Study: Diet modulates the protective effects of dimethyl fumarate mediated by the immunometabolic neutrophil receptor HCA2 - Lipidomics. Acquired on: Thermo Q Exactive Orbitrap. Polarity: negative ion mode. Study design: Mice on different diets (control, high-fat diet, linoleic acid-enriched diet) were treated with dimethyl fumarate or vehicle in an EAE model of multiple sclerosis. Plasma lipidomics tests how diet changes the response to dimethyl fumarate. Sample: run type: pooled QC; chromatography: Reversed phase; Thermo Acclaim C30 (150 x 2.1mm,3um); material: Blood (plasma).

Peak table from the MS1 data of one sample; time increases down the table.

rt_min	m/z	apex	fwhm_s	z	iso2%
10.43	773.535	4.6e5	13	-	-
10.43	868.564	4.6e5	14	-	-
10.43	955.555	4.4e5	17	-	-
10.43	1609.194	4.2e5	13	1	-
10.43	800.546	4.0e5	20	-	-
10.43	844.595	3.8e5	27	-	-
10.43	1746.168	3.1e5	10	1	-
10.43	877.647	3.0e5	17	-	-
10.43	922.620	2.9e5	14	-	-
10.43	1677.183	2.9e5	20	1	44
10.43	1721.156	2.9e5	17	-	-
10.43	1789.141	1.9e5	20	-	-
10.43	2515.722	1.8e5	13	-	-
10.43	2448.740	1.3e5	14	-	-
10.43	1857.125	1.1e5	23	-	-
10.43	2584.714	1.1e5	13	-	-
10.43	1704.145	1.0e5	23	-	-
10.47	864.612	5.0e5	20	1	-
10.47	728.560	4.5e5	17	-	-
10.47	801.615	3.7e5	16	-	-
10.47	1774.143	3.6e5	27	1	-
10.47	1512.120	3.5e5	24	-	-
10.47	836.583	3.1e5	24	1	-
10.47	1562.134	2.4e5	16	1	-
10.47	1657.145	2.1e5	27	-	-
10.47	1076.529	1.7e5	24	-	-
10.47	1724.134	1.6e5	27	-	-
10.47	1671.146	1.2e5	30	-	-
10.54	1588.149	4.8e5	24	1	-
10.54	1008.541	4.7e5	27	1	-
10.54	892.535	3.2e5	13	-	-
10.54	1675.119	2.8e5	11	-	-
10.54	1574.170	1.8e5	14	1	-
10.54	2534.722	1.7e5	34	-	-
10.59	1768.116	4.6e5	18	1	70
10.59	2397.735	4.3e5	14	1	-
10.59	1584.120	4.3e5	14	-	-
10.59	728.526	2.5e5	10	-	-
10.59	2465.720	2.4e5	21	1	-
10.59	934.534	2.0e5	14	-	-
10.59	1603.163	1.7e5	35	1	-
10.59	907.626	9.2e4	20	-	-
10.65	1578.168	4.3e5	14	1	-
10.65	1647.152	3.8e5	18	1	55
10.65	1554.124	3.5e5	14	1	81
10.65	796.546	3.5e5	18	1	-
10.65	1103.573	2.1e5	14	-	-
10.65	1646.159	1.9e5	27	-	-
10.65	767.544	1.9e5	60	-	-
10.65	281.248	1.7e5	17	-	-
10.65	1715.138	1.7e5	14	-	-
10.65	2341.717	1.6e5	14	-	-
10.65	673.481	1.4e5	14	-	-
10.65	954.569	1.1e5	14	-	-
10.70	821.566	4.8e5	17	1	-
10.70	886.581	4.1e5	14	-	-
10.70	740.526	3.6e5	14	-	-
10.70	2527.680	2.7e5	14	1	109
10.70	1581.146	2.2e5	14	1	-
10.70	812.542	1.4e5	21	-	-
10.70	874.614	9.3e4	18	-	-
10.77	844.607	5.6e5	17	-	-
10.77	2441.722	5.2e5	21	1	-
10.77	966.567	4.2e5	14	-	-
10.77	2467.729	4.1e5	28	1	-
10.77	2510.711	3.6e5	21	-	-
10.77	1794.135	2.4e5	34	1	-
10.77	2604.722	1.8e5	27	-	-
10.83	1644.200	4.9e5	14	-	-
10.83	808.551	2.6e5	14	1	-
10.83	1602.153	2.3e5	21	-	-
10.83	1689.188	2.2e5	30	-	-
10.83	2535.729	1.7e5	16	-	-
10.88	2517.753	5.4e5	16	1	91
10.88	839.603	5.2e5	18	-	-
10.88	1678.202	3.5e5	13	1	-
10.88	2586.740	2.9e5	20	-	-
10.88	2559.724	2.9e5	16	1	-
10.88	741.590	2.3e5	14	-	-
10.88	2500.778	1.7e5	16	1	-
10.94	936.597	5.8e5	20	1	-
10.94	795.517	4.7e5	13	1	-
10.94	700.528	2.7e5	13	-	-
10.94	1681.179	2.5e5	13	-	-
10.94	1654.157	2.4e5	13	1	-
10.94	1014.535	1.9e5	13	-	-
10.94	1746.190	1.5e5	13	1	-
10.94	2622.695	1.4e5	21	-	-
11.00	2679.724	4.1e5	13	-	-
11.00	984.553	2.6e5	13	-	-
11.00	1759.188	1.8e5	13	-	-
11.00	1722.147	1.6e5	13	-	-
11.00	949.597	1.5e5	16	-	-
11.00	2533.737	1.2e5	16	-	-
11.04	1776.155	5.0e5	44	1	71
11.04	2587.741	3.0e5	20	-	-
11.04	2603.709	9.6e4	27	-	-
11.10	2562.738	4.4e5	19	1	65
11.10	1741.142	3.9e5	19	1	-
11.10	2483.749	2.5e5	19	-	-
11.10	2551.718	2.3e5	19	-	-
11.15	2376.757	4.1e5	13	-	-
11.15	859.616	3.3e5	29	-	-
11.15	830.745	3.1e5	18	2	-
11.15	774.545	3.0e5	13	-	-
11.15	990.538	2.9e5	22	-	-
11.15	2418.762	2.2e5	16	-	-
11.15	2445.756	1.9e5	16	1	-
11.15	2547.697	1.6e5	16	-	-
11.15	2486.741	1.6e5	18	-	-
11.15	1078.768	1.3e5	25	-	-
11.22	829.961	5.1e5	13	2	-
11.22	1606.155	5.0e5	22	1	77
11.22	267.092	4.2e5	13	-	-
11.22	266.869	3.8e5	13	3	-
11.22	1661.217	3.1e5	10	-	-
11.22	2415.778	2.4e5	16	1	-
11.22	404.298	2.0e5	13	-	-
11.22	1129.591	1.8e5	25	-	-
11.22	699.496	1.8e5	16	-	-
11.22	404.047	1.7e5	13	-	-
11.22	279.233	1.6e5	16	-	-
11.22	538.520	1.4e5	13	-	-
11.22	267.084	1.4e5	16	-	-
11.22	266.972	1.4e5	13	-	-
11.22	274.646	1.3e5	16	-	-
11.27	1633.180	2.7e5	22	1	40
11.27	830.328	2.7e5	15	-	-
11.27	838.556	2.6e5	35	1	-
11.27	960.549	2.4e5	25	-	-
11.27	274.534	1.6e5	16	-	-
11.27	274.422	1.0e5	13	-	-
11.27	459.327	6.3e4	29	-	-
11.32	862.596	5.0e5	15	1	-
11.32	581.525	3.2e5	12	-	-
11.32	850.563	2.9e5	18	-	-
11.32	2617.691	1.9e5	28	-	-
11.32	1746.144	1.9e5	22	1	-
11.32	827.564	1.8e5	24	-	-
11.32	2391.745	1.5e5	18	1	-
11.32	1702.164	1.4e5	25	-	-
11.32	2419.753	1.4e5	18	-	-
11.37	2337.711	5.5e5	12	1	-
11.37	847.583	5.1e5	32	1	-
11.37	2605.724	3.8e5	18	1	-
11.37	792.556	3.2e5	15	1	-
11.37	758.537	1.9e5	18	-	-
11.37	1769.151	1.6e5	15	-	-
11.37	1604.178	1.3e5	18	-	-
11.41	902.517	5.5e5	16	1	-
11.41	1888.132	5.0e5	19	1	56
11.41	1689.106	4.6e5	12	1	30
11.41	1649.158	4.2e5	12	1	55
11.41	1717.143	2.4e5	9	-	-
11.41	1757.094	2.4e5	12	-	-
11.41	980.586	1.8e5	21	1	-
11.41	915.572	1.7e5	21	-	-
11.41	2673.716	1.5e5	16	1	-
11.41	1743.134	1.4e5	16	1	-
11.41	1028.541	1.3e5	32	-	-
11.41	1766.179	1.3e5	12	1	-
11.41	1810.115	1.3e5	13	1	-
11.41	2741.690	1.2e5	13	1	-
11.41	1785.137	1.2e5	13	1	-
11.41	942.608	1.1e5	16	-	-
11.41	1835.170	9.5e4	13	-	-
11.41	798.609	9.4e4	13	-	-
11.41	1759.109	6.2e4	21	-	-
11.47	931.553	4.1e5	13	1	-
11.47	1956.122	2.7e5	16	1	56
11.47	970.505	2.6e5	13	1	-
11.47	888.549	2.5e5	13	1	49
11.47	956.539	2.0e5	19	1	46
11.47	1048.570	1.8e5	19	1	-
11.47	793.622	1.2e5	16	-	-
11.47	1967.079	1.1e5	16	-	-
11.47	1900.092	1.1e5	16	-	-
11.47	1844.137	1.1e5	13	1	-
11.47	1727.152	1.0e5	19	-	-
11.47	1912.126	8.4e4	13	1	-
11.47	1794.138	8.0e4	13	-	-
11.47	1097.529	6.3e4	19	-	-
11.52	892.609	5.6e5	16	1	-
11.52	1044.513	4.7e5	21	1	-
11.52	1112.500	3.4e5	16	1	-
11.52	876.538	2.4e5	16	-	-
11.52	872.565	2.0e5	35	1	-
11.52	1024.527	1.9e5	16	1	-
11.52	1116.561	1.5e5	16	-	-
11.52	1092.512	1.5e5	16	-	-
11.52	2024.106	1.3e5	16	1	70
11.52	1898.089	1.2e5	19	-	-
11.52	983.558	1.2e5	49	-	-
11.52	1051.546	1.2e5	49	-	-
11.52	1058.559	1.0e5	12	-	-
11.52	921.633	1.0e5	13	-	-
11.52	2092.092	9.7e4	16	-	-
11.52	1316.460	8.9e4	12	-	-
11.58	1238.517	3.5e5	16	1	-
11.58	1306.504	2.0e5	12	-	-
